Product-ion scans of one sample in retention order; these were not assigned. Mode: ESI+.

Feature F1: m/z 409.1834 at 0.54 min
115.072 (30)
130.053 (24)
190.979 (23)
193.005 (25)
268.992 (23)
301.181 (23)
349.189 (60)
407.131 (23)
407.190 (536)
409.184 (999)

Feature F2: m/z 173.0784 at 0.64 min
84.959 (155)
86.097 (140)
90.053 (178)
103.017 (121)
112.079 (163)
130.966 (227)
142.969 (197)
150.017 (121)
156.127 (144)
173.079 (999)

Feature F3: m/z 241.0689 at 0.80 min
107.048 (166)
133.088 (105)
134.084 (115)
159.067 (381)
181.047 (513)
183.073 (94)
194.079 (121)
196.127 (97)
233.039 (124)
241.070 (999)

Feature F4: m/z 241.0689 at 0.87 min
95.084 (98)
123.107 (79)
131.062 (81)
147.114 (83)
151.042 (79)
159.064 (337)
160.988 (72)
181.049 (509)
205.008 (72)
241.070 (999)

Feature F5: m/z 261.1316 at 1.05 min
97.968 (150)
120.080 (138)
129.067 (146)
148.970 (105)
156.079 (117)
204.942 (155)
215.036 (138)
237.945 (121)
243.105 (167)
261.135 (999)

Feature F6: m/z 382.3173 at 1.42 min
156.137 (253)
157.141 (89)
175.030 (59)
183.149 (999)
184.152 (152)
306.190 (53)
315.798 (53)
331.223 (63)
359.852 (64)
380.257 (54)

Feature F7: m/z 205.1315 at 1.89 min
107.952 (94)
151.147 (68)
153.959 (116)
178.114 (148)
179.006 (51)
186.939 (58)
205.133 (999)

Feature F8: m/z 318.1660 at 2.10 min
89.061 (157)
121.088 (131)
151.042 (119)
176.917 (128)
226.037 (131)
237.052 (113)
243.112 (119)
271.112 (119)
316.196 (119)
318.167 (999)

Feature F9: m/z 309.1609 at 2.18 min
153.053 (323)
181.051 (323)
189.057 (440)
225.074 (285)
276.109 (285)
279.114 (310)
280.125 (267)
287.296 (316)
294.112 (428)
309.157 (999)

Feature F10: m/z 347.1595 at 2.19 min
160.054 (170)
171.091 (101)
204.060 (226)
234.071 (109)
237.920 (165)
286.013 (104)
303.130 (119)
336.184 (117)
345.173 (142)
347.156 (999)

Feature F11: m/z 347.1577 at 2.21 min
156.082 (107)
181.968 (110)
189.066 (107)
205.069 (107)
242.056 (121)
283.124 (161)
299.091 (102)
314.667 (115)
345.171 (134)
347.159 (999)

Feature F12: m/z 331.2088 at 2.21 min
89.060 (445)
119.083 (101)
162.070 (120)
170.057 (98)
225.179 (112)
236.819 (131)
285.130 (101)
295.890 (104)
329.123 (106)
331.209 (999)

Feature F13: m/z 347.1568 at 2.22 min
124.048 (115)
146.098 (94)
160.038 (103)
180.884 (99)
210.050 (94)
227.119 (97)
273.175 (94)
308.858 (103)
317.873 (110)
347.158 (999)

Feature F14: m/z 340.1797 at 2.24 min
124.076 (112)
125.085 (100)
134.064 (86)
186.941 (95)
190.050 (114)
200.100 (91)
295.003 (132)
338.185 (151)
338.661 (93)
340.179 (999)

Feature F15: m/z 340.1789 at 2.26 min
102.068 (27)
117.069 (24)
127.098 (24)
133.089 (66)
182.091 (30)
208.072 (31)
238.154 (29)
283.011 (24)
305.815 (30)
340.177 (999)

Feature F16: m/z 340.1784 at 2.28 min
89.059 (71)
109.059 (52)
146.067 (50)
148.094 (48)
151.078 (50)
179.093 (51)
197.089 (48)
295.298 (63)
337.673 (59)
340.180 (999)

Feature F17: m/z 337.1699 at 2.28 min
89.063 (150)
133.086 (248)
163.025 (210)
181.037 (222)
207.052 (179)
251.075 (157)
252.082 (160)
277.092 (143)
324.733 (148)
337.172 (999)

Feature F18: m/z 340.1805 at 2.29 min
89.060 (165)
133.087 (111)
138.061 (33)
144.079 (39)
155.102 (27)
177.114 (45)
227.114 (26)
253.089 (33)
338.143 (39)
340.180 (999)

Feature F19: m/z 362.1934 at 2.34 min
89.062 (70)
131.068 (43)
133.086 (130)
144.078 (75)
177.107 (43)
265.166 (50)
359.692 (67)
360.155 (46)
360.184 (62)
362.195 (999)

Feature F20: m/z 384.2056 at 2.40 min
89.060 (281)
124.081 (62)
133.086 (192)
155.102 (32)
177.114 (71)
232.134 (49)
283.172 (36)
381.694 (108)
382.191 (28)
384.206 (999)

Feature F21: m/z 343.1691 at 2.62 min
86.093 (42)
211.082 (43)
213.091 (46)
217.072 (42)
217.109 (37)
271.156 (38)
284.140 (41)
295.185 (54)
341.149 (281)
343.171 (999)

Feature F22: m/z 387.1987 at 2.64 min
130.066 (65)
180.102 (48)
195.063 (53)
205.120 (54)
221.142 (75)
285.120 (56)
357.203 (48)
368.200 (57)
369.144 (69)
387.202 (999)

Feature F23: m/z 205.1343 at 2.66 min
87.044 (999)
171.134 (75)
175.029 (91)
178.118 (150)

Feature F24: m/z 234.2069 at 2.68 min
83.049 (45)
86.059 (55)
88.074 (106)
107.084 (47)
122.079 (86)
179.036 (49)
186.187 (427)
193.039 (43)
228.176 (48)
234.209 (999)

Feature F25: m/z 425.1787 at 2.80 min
89.061 (202)
119.084 (153)
145.099 (133)
147.120 (131)
199.150 (151)
303.113 (180)
365.158 (402)
423.170 (176)
423.267 (169)
425.181 (999)

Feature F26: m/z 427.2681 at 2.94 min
128.070 (91)
131.087 (65)
139.038 (68)
147.122 (124)
253.196 (59)
365.155 (59)
367.172 (143)
425.169 (102)
425.212 (185)
427.268 (999)

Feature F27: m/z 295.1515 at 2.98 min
97.108 (104)
133.061 (93)
151.109 (102)
163.147 (98)
168.086 (93)
225.004 (91)
235.128 (178)
236.124 (134)
265.082 (93)
295.150 (999)

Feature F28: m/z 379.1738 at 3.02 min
97.068 (124)
107.071 (90)
109.066 (112)
166.080 (108)
237.149 (102)
319.156 (130)
321.171 (170)
362.302 (104)
377.223 (160)
379.177 (999)

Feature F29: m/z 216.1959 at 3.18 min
77.040 (87)
78.043 (69)
104.069 (65)
145.101 (78)
157.174 (60)
174.187 (999)
175.190 (140)
185.099 (69)
198.187 (225)
216.194 (605)

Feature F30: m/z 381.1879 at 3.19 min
121.103 (118)
143.108 (68)
147.114 (104)
261.145 (250)
319.153 (140)
321.163 (434)
323.145 (182)
379.171 (157)
379.242 (152)
381.192 (999)

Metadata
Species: Homo sapiens
Mass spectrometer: maXis
Preparation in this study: Swab heads extracted with 90% ethanol, sonicated, dried and resuspended; RP-HPLC (Kinetex C18) with Bruker Impact HD qTOF, positive ESI, data-dependent MS/MS, 13 min gradient.
Material: feces (swab extract)
Method: RP C18 LC-MS/MS positive, maXis qTOF
Extract: 90% ethanol
Dataset: AMG 500 antibiotics 09222016
